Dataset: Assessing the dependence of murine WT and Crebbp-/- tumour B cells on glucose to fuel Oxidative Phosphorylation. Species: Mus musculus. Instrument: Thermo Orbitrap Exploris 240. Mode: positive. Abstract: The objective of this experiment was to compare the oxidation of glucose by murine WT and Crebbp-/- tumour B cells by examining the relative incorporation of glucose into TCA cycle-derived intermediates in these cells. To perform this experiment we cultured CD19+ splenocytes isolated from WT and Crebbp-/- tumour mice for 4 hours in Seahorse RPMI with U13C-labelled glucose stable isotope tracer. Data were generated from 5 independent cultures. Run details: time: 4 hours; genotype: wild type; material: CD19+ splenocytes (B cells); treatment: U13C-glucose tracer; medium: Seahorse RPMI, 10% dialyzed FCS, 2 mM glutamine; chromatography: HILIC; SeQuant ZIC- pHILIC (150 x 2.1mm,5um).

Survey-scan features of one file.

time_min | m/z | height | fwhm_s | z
1.98 | 101.071 | 2.1e5 | 6 | -
2.00 | 96.045 | 1.7e5 | 36 | -
2.00 | 166.086 | 4.1e4 | 15 | -
2.01 | 788.544 | 7.3e4 | 51 | -
2.01 | 298.097 | 4.7e4 | 13 | -
2.03 | 123.055 | 5.6e5 | 17 | 1
2.03 | 134.081 | 5.4e4 | 19 | -
2.03 | 186.222 | 4.9e4 | 40 | -
2.05 | 215.158 | 4.8e4 | 49 | -
2.05 | 837.548 | 4.7e4 | 42 | -
2.05 | 128.954 | 4.0e4 | 23 | -
2.05 | 645.127 | 3.9e4 | 23 | -
2.06 | 212.108 | 4.3e4 | 7 | -
2.08 | 194.085 | 8.0e5 | 14 | -
2.08 | 271.227 | 5.6e4 | 49 | -
2.08 | 487.285 | 3.9e4 | 28 | -
2.15 | 627.116 | 5.6e4 | 23 | -
2.17 | 103.087 | 2.0e5 | 4 | -
2.17 | 299.258 | 4.7e4 | 44 | -
2.20 | 416.028 | 4.8e4 | 32 | -
2.23 | 85.076 | 8.9e5 | 5 | -
2.23 | 103.087 | 6.0e5 | 4 | -
2.23 | 74.060 | 5.8e5 | 4 | -
2.23 | 98.071 | 3.1e5 | 4 | -
2.23 | 101.071 | 2.0e5 | 4 | -
2.23 | 212.102 | 1.8e5 | 11 | -
2.23 | 434.039 | 6.5e4 | 32 | -
2.26 | 405.200 | 2.4e5 | 52 | 1
2.28 | 183.138 | 4.3e4 | 40 | -
2.32 | 425.362 | 7.8e4 | 194 | -
2.32 | 279.232 | 4.0e4 | 45 | -
2.36 | 85.076 | 5.8e5 | 4 | -
2.36 | 103.087 | 3.4e5 | 4 | -
2.36 | 98.071 | 2.5e5 | 4 | -
2.36 | 267.175 | 5.3e4 | 30 | -
2.36 | 316.285 | 3.8e4 | 26 | -
2.37 | 241.216 | 7.4e4 | 93 | -
2.37 | 182.084 | 4.6e4 | 19 | -
2.37 | 285.206 | 4.5e4 | 37 | -
2.39 | 255.232 | 6.9e4 | 52 | -
